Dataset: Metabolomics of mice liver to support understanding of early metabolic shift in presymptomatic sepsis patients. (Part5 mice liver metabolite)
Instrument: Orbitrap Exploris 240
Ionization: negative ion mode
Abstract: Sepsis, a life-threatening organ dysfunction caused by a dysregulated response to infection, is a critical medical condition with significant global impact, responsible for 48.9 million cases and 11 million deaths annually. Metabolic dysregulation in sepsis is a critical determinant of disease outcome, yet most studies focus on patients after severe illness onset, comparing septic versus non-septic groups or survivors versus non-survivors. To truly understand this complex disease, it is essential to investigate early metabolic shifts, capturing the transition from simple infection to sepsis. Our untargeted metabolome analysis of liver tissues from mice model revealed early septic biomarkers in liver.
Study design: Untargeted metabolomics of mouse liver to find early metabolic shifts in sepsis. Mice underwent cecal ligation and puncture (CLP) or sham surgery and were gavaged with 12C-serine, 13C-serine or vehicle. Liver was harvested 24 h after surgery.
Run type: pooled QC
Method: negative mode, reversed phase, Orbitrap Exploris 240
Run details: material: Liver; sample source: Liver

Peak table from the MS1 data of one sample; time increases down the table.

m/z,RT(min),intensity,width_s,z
375.843,8.75,6.1e4,64,-
237.873,8.75,5.4e4,45,-
165.933,8.75,4.7e4,58,-
690.750,8.76,4.3e4,26,-
388.156,8.78,5.6e4,3,-
297.925,8.78,4.8e4,129,-
171.947,8.78,4.7e4,13,-
346.864,8.78,4.4e4,86,-
569.206,8.79,2.0e5,5,1
84.991,8.79,5.3e4,8,-
573.218,8.79,4.7e4,5,-
538.166,8.80,2.4e5,5,-
559.176,8.80,2.0e5,6,-
715.201,8.80,1.4e5,5,1
118.993,8.80,1.2e5,27,-
185.947,8.80,8.1e4,8,-
551.198,8.80,6.8e4,3,-
293.179,8.80,5.6e4,9,-
627.150,8.80,5.4e4,3,-
305.870,8.80,5.0e4,10,-
783.186,8.80,4.9e4,4,-
189.940,8.80,4.4e4,11,-
524.209,8.80,4.3e4,3,-
795.138,8.80,3.9e4,5,-
745.226,8.80,3.9e4,5,-
541.264,8.81,2.9e5,5,-
421.227,8.81,2.7e5,5,1
609.252,8.81,2.4e5,4,-
496.284,8.81,2.1e5,3,-
456.304,8.81,2.1e5,3,-
725.148,8.81,2.1e5,5,1
859.596,8.81,2.0e5,3,-
501.201,8.81,1.8e5,3,-
527.275,8.81,1.7e5,5,1
913.586,8.81,1.7e5,3,1
703.166,8.81,1.6e5,3,1
560.183,8.81,1.5e5,4,-
539.173,8.81,1.4e5,4,-
91.514,8.81,1.4e5,3,-
737.497,8.81,1.4e5,2,-
110.976,8.81,1.3e5,5,-
647.205,8.81,1.3e5,5,-
761.198,8.81,1.3e5,5,-
692.204,8.81,1.3e5,5,-
203.087,8.81,1.3e5,5,-
469.264,8.81,1.3e5,4,-
543.256,8.81,1.2e5,3,-
569.306,8.81,1.2e5,3,-
523.289,8.81,1.2e5,2,-
565.239,8.81,1.1e5,4,-
494.228,8.81,1.1e5,3,-
709.466,8.81,1.0e5,3,-
822.612,8.81,9.4e4,3,-
633.226,8.81,6.9e4,5,-
555.196,8.81,6.3e4,3,-
353.200,8.81,5.7e4,3,-
530.204,8.81,5.6e4,3,-
75.009,8.81,5.5e4,7,-
655.166,8.81,5.4e4,4,-
114.329,8.81,5.4e4,3,-
340.203,8.81,5.4e4,7,-
574.145,8.81,5.3e4,3,-
623.228,8.81,5.1e4,3,-
131.944,8.81,5.0e4,5,-
126.905,8.81,4.7e4,7,-
388.890,8.81,4.1e4,20,-
203.074,8.81,4.1e4,17,-
803.091,8.81,3.8e4,3,-
410.299,8.82,2.6e5,3,-
624.215,8.82,2.3e5,5,-
265.148,8.82,1.7e5,4,-
615.268,8.82,1.6e5,5,1
620.223,8.82,1.3e5,4,1
376.891,8.82,1.2e5,7,-
598.239,8.82,1.1e5,3,-
647.132,8.82,9.2e4,4,-
562.180,8.82,8.9e4,4,-
615.195,8.82,8.7e4,3,-
687.194,8.82,7.9e4,5,-
561.175,8.82,7.8e4,5,-
611.155,8.82,7.8e4,3,-
495.267,8.82,7.4e4,3,-
935.510,8.82,7.1e4,3,-
574.225,8.82,6.9e4,5,-
557.197,8.82,6.9e4,4,-
396.146,8.82,6.7e4,3,-
755.181,8.82,6.0e4,4,-
737.147,8.82,5.5e4,4,-
509.236,8.82,5.5e4,3,-
669.161,8.82,5.3e4,3,-
629.220,8.82,4.9e4,3,-
248.922,8.82,4.4e4,8,-
239.067,8.82,4.3e4,6,-
829.183,8.82,4.1e4,4,-
159.887,8.82,4.0e4,20,-
548.195,8.83,2.6e5,5,1
721.487,8.83,2.4e5,3,-
403.953,8.83,1.5e5,7,1
197.963,8.83,1.3e5,28,-
255.929,8.83,1.3e5,9,-
390.906,8.83,1.2e5,7,-
455.188,8.83,1.2e5,4,-
677.239,8.83,1.0e5,5,-
793.136,8.83,9.2e4,5,-
217.953,8.83,9.2e4,6,-
349.867,8.83,7.1e4,5,-
683.256,8.83,7.0e4,4,-
442.166,8.83,5.9e4,6,-
553.877,8.83,5.8e4,7,-
186.934,8.83,4.5e4,14,-
152.978,8.83,4.3e4,17,-
445.149,8.84,1.3e5,3,-
393.250,8.84,1.1e5,3,-
92.920,8.84,8.4e4,53,-
600.236,8.84,4.6e4,5,-
100.905,8.84,4.1e4,4,-
436.132,8.85,1.7e5,3,-
446.162,8.85,1.5e5,3,-
394.152,8.85,1.1e5,3,-
472.109,8.85,7.0e4,3,-
380.922,8.85,4.8e4,12,-
377.161,8.86,9.1e4,4,-
754.740,8.87,5.3e4,3,-
102.933,8.89,6.9e4,4,-
171.886,8.89,4.5e4,22,-
223.901,8.91,1.1e5,5,-
462.878,8.92,8.6e4,22,-
197.902,8.92,4.9e4,23,-
295.882,8.92,3.9e4,13,-
511.963,8.93,7.6e4,3,-
241.914,8.93,6.2e4,4,-
200.859,8.93,4.7e4,6,-
556.817,8.93,3.9e4,11,-
338.874,8.93,3.9e4,23,-
83.931,8.93,3.9e4,11,-
544.998,8.94,1.4e5,3,1
530.025,8.94,1.2e5,3,-
600.008,8.94,9.7e4,3,-
191.860,8.94,8.6e4,10,-
518.041,8.94,6.6e4,3,-
237.873,8.94,5.8e4,11,-
183.856,8.94,5.8e4,7,-
269.877,8.94,5.0e4,13,-
104.929,8.94,4.9e4,7,-
283.856,8.94,4.5e4,11,-
505.801,8.94,4.5e4,21,-
661.062,8.95,8.3e4,6,-
593.074,8.95,6.9e4,5,-
474.781,8.95,4.4e4,69,-
121.923,8.95,3.9e4,9,-
447.144,8.96,1.2e5,6,-
396.147,8.96,1.1e5,5,-
457.099,8.96,1.1e5,6,-
525.087,8.96,9.4e4,7,1
544.819,8.96,4.7e4,102,-
498.103,8.96,4.6e4,4,-
515.131,8.97,4.6e4,5,-
309.857,8.97,4.2e4,13,-
162.839,8.98,1.5e5,316,-
219.951,8.98,9.4e4,11,-
204.018,8.98,5.3e4,253,-
292.883,8.98,3.9e4,7,-
271.874,8.99,4.5e4,9,-
327.831,8.99,4.2e4,28,-
263.866,8.99,4.1e4,13,-
223.901,9.01,1.0e5,16,-
339.807,9.01,5.9e4,25,-
384.874,9.01,4.0e4,12,-
293.179,9.03,5.3e4,8,-
138.907,9.04,1.2e5,110,-
212.921,9.04,3.9e4,11,-
343.893,9.04,3.9e4,11,-
489.175,9.05,5.8e4,3,-
289.895,9.05,5.1e4,77,-
238.858,9.05,4.0e4,18,-
408.101,9.06,2.1e5,4,-
418.130,9.06,1.2e5,4,-
398.072,9.06,1.1e5,4,-
438.178,9.06,7.1e4,3,-
410.098,9.06,6.0e4,3,-
421.188,9.06,6.0e4,3,-
400.069,9.06,5.5e4,3,-
421.078,9.06,4.9e4,3,-
155.897,9.06,4.6e4,141,-
499.130,9.06,4.5e4,3,-
231.871,9.06,3.9e4,16,-
102.934,9.07,8.4e4,10,-
495.116,9.08,2.8e5,4,1
459.139,9.08,2.7e5,4,1
482.138,9.08,1.3e5,5,-
550.125,9.08,6.8e4,3,-
455.188,9.08,6.3e4,7,-
593.100,9.08,6.3e4,4,-
383.220,9.08,5.7e4,4,-
508.086,9.08,5.5e4,4,-
434.137,9.08,5.2e4,3,-
463.890,9.08,4.6e4,20,-
505.244,9.08,4.6e4,3,-
476.104,9.08,4.5e4,3,-
498.105,9.08,4.4e4,3,-
214.926,9.08,4.3e4,5,-
480.140,9.08,4.0e4,5,-
514.149,9.09,1.4e5,4,1
738.022,9.09,7.2e4,3,-
417.208,9.09,5.5e4,4,-
444.166,9.09,4.8e4,3,-
443.332,9.14,1.9e5,3,1
102.934,9.14,7.5e4,10,-
522.192,9.14,5.1e4,4,-
390.873,9.14,4.3e4,12,-
532.220,9.15,1.2e5,3,-
542.249,9.15,9.7e4,3,-
411.881,9.16,5.5e4,75,-
270.971,9.16,4.6e4,59,-
283.856,9.16,4.3e4,9,-
293.179,9.17,5.2e4,5,-
250.884,9.17,4.8e4,80,-
212.921,9.17,4.7e4,19,-
624.755,9.17,4.6e4,92,-
489.214,9.18,2.3e5,3,-
557.201,9.18,1.3e5,4,-
506.204,9.18,1.2e5,4,-
164.836,9.18,6.2e4,105,-
625.189,9.18,4.7e4,3,-
271.228,9.18,4.4e4,5,-
128.878,9.19,1.3e5,25,-
204.897,9.19,3.9e4,12,-
121.923,9.19,3.9e4,4,-
165.844,9.20,4.4e4,5,-
416.150,9.20,4.3e4,5,-
161.894,9.20,4.0e4,24,-
266.896,9.20,3.9e4,35,-
124.891,9.20,3.9e4,8,-
406.121,9.21,4.9e4,7,-
477.778,9.22,4.0e4,12,-
576.863,9.23,4.1e4,20,-
524.775,9.24,5.2e4,16,-
754.740,9.24,4.5e4,27,-
464.803,9.24,4.2e4,19,-
520.162,9.26,1.0e5,4,-
434.049,9.26,5.3e4,3,-
709.991,9.27,1.9e5,3,1
373.204,9.27,1.6e5,3,-
421.078,9.27,1.5e5,5,-
418.130,9.27,1.2e5,4,-
510.133,9.27,1.2e5,5,-
480.103,9.27,9.5e4,5,-
431.107,9.27,8.8e4,3,-
423.075,9.27,5.9e4,3,-
402.066,9.27,4.3e4,3,-
701.961,9.27,4.2e4,3,-
490.132,9.27,4.2e4,3,-
699.963,9.28,9.9e4,4,-
564.060,9.28,6.1e4,3,-
470.074,9.28,5.9e4,3,-
447.092,9.28,5.3e4,3,-
690.749,9.28,3.9e4,12,-
102.934,9.29,8.4e4,5,-
619.289,9.29,5.5e4,3,-
223.902,9.31,8.7e4,10,-
250.145,9.31,8.1e4,5,-
224.909,9.31,4.2e4,61,-
616.768,9.32,4.0e4,20,-
191.932,9.33,5.5e4,33,-
556.720,9.33,4.6e4,60,-
219.951,9.34,1.0e5,16,-
147.947,9.34,6.1e4,37,-
358.841,9.34,4.0e4,34,-
248.922,9.34,3.9e4,22,-
206.855,9.35,5.4e4,72,-
541.824,9.38,4.1e4,17,-
251.938,9.38,4.0e4,33,-
195.874,9.39,9.0e4,89,-
378.157,9.41,7.1e4,3,-
457.298,9.41,4.5e4,4,-
361.167,9.42,7.9e4,3,-
505.173,9.42,7.1e4,10,-
294.880,9.42,4.2e4,209,-
624.707,9.42,4.2e4,62,-
564.197,9.42,4.1e4,8,-
482.166,9.43,2.0e5,9,1
492.195,9.43,1.8e5,11,1
539.102,9.43,1.1e5,6,-
794.085,9.43,5.8e4,8,-
328.183,9.43,5.7e4,5,-
515.202,9.43,4.7e4,8,-
158.939,9.43,4.2e4,3,-
512.118,9.43,3.9e4,5,-
461.159,9.44,1.2e5,7,-
675.078,9.44,9.3e4,5,-
410.162,9.44,8.3e4,7,-
607.090,9.44,7.4e4,5,-
199.887,9.44,5.7e4,57,-
471.115,9.45,1.1e5,7,-
529.147,9.45,6.6e4,7,-
104.929,9.45,5.7e4,42,-
617.045,9.45,4.5e4,5,-
474.193,9.45,3.9e4,10,-
523.130,9.46,4.0e4,5,-
100.953,9.46,3.8e4,12,-
502.224,9.47,7.9e4,12,-
573.332,9.48,2.5e5,4,-
524.775,9.48,4.7e4,33,-
145.924,9.48,4.0e4,7,-
263.866,9.50,4.1e4,29,-
209.919,9.50,3.9e4,8,-
553.875,9.51,4.6e4,7,-
257.919,9.51,4.0e4,7,-
330.899,9.52,3.8e4,54,-
362.941,9.53,5.8e4,156,-
598.854,9.53,5.0e4,45,-
654.806,9.53,4.6e4,29,-
576.862,9.53,3.8e4,4,-
617.358,9.54,1.5e5,4,-
152.978,9.54,4.1e4,5,-
183.848,9.55,1.7e5,96,-
223.902,9.55,1.0e5,11,-
738.767,9.55,4.5e4,91,-
173.876,9.55,3.9e4,9,-
666.060,9.56,5.0e4,14,-
519.778,9.57,4.0e4,91,-
142.929,9.58,2.4e5,6,-
158.939,9.58,2.4e5,3,-
130.936,9.58,2.4e5,3,-
338.874,9.58,2.3e5,3,-
515.824,9.58,2.1e5,3,-
114.949,9.58,2.0e5,3,-
83.931,9.58,1.8e5,3,-
259.872,9.58,1.6e5,6,-
219.951,9.58,1.4e5,16,-
241.914,9.58,1.2e5,4,-
184.856,9.58,1.1e5,5,-
147.947,9.58,1.1e5,4,-
235.827,9.58,1.0e5,3,-
145.941,9.58,1.0e5,114,-
127.942,9.58,9.6e4,4,-
174.926,9.58,7.9e4,13,-
661.384,9.58,7.9e4,4,-
175.962,9.58,7.4e4,16,-
231.871,9.58,7.1e4,11,-
223.951,9.58,4.6e4,46,-
333.864,9.58,3.9e4,11,-
342.854,9.59,3.8e4,57,-
705.411,9.61,7.2e4,3,-
227.901,9.61,4.2e4,52,-
344.864,9.61,4.0e4,17,-
223.901,9.62,1.3e5,5,-
346.864,9.62,3.9e4,19,-
384.874,9.64,4.1e4,22,-
302.874,9.64,4.1e4,49,-
393.894,9.65,5.1e4,250,-
256.868,9.65,4.3e4,50,-
288.936,9.65,3.9e4,27,-
189.940,9.66,4.0e4,16,-
102.934,9.68,6.6e4,4,-
223.901,9.69,1.1e5,7,-
348.839,9.69,4.3e4,25,-
673.742,9.70,4.9e4,6,-
327.831,9.73,4.7e4,153,-
186.934,9.73,4.3e4,13,-
398.887,9.73,3.8e4,10,-
539.826,9.74,4.1e4,27,-
210.867,9.76,5.2e4,26,-
162.934,9.78,4.7e4,19,-
102.933,9.79,7.2e4,7,-
496.790,9.79,4.6e4,51,-
127.942,9.80,4.2e4,21,-
622.761,9.82,5.8e4,10,-
398.887,9.83,3.9e4,18,-
219.951,9.86,9.8e4,15,-
541.824,9.86,4.2e4,35,-
102.934,9.88,9.2e4,6,-
89.941,9.88,4.1e4,15,-
407.879,9.89,4.7e4,35,-
489.825,9.89,4.4e4,65,-
223.901,9.90,1.2e5,15,-
357.922,9.90,3.8e4,19,-
219.951,9.93,9.3e4,10,-
102.934,9.93,7.6e4,3,-
223.901,9.95,1.2e5,17,-
390.872,9.97,4.6e4,46,-
612.331,9.98,2.2e5,4,1
596.010,9.99,1.9e5,3,1
102.934,9.99,7.3e4,4,-
308.864,9.99,5.2e4,31,-
188.888,9.99,4.4e4,17,-
747.692,10.00,5.1e4,119,-
172.894,10.00,5.0e4,96,-
588.331,10.02,2.6e5,4,1
407.187,10.02,1.5e5,6,-
475.175,10.02,6.3e4,7,-
424.178,10.02,4.8e4,10,-
293.179,10.02,4.2e4,18,-
621.105,10.02,3.9e4,3,-
485.130,10.03,6.4e4,5,-
632.319,10.03,5.6e4,3,-
463.890,10.03,4.5e4,26,-
689.094,10.03,4.4e4,5,-
238.858,10.03,4.0e4,39,-
380.069,10.04,5.3e4,4,-
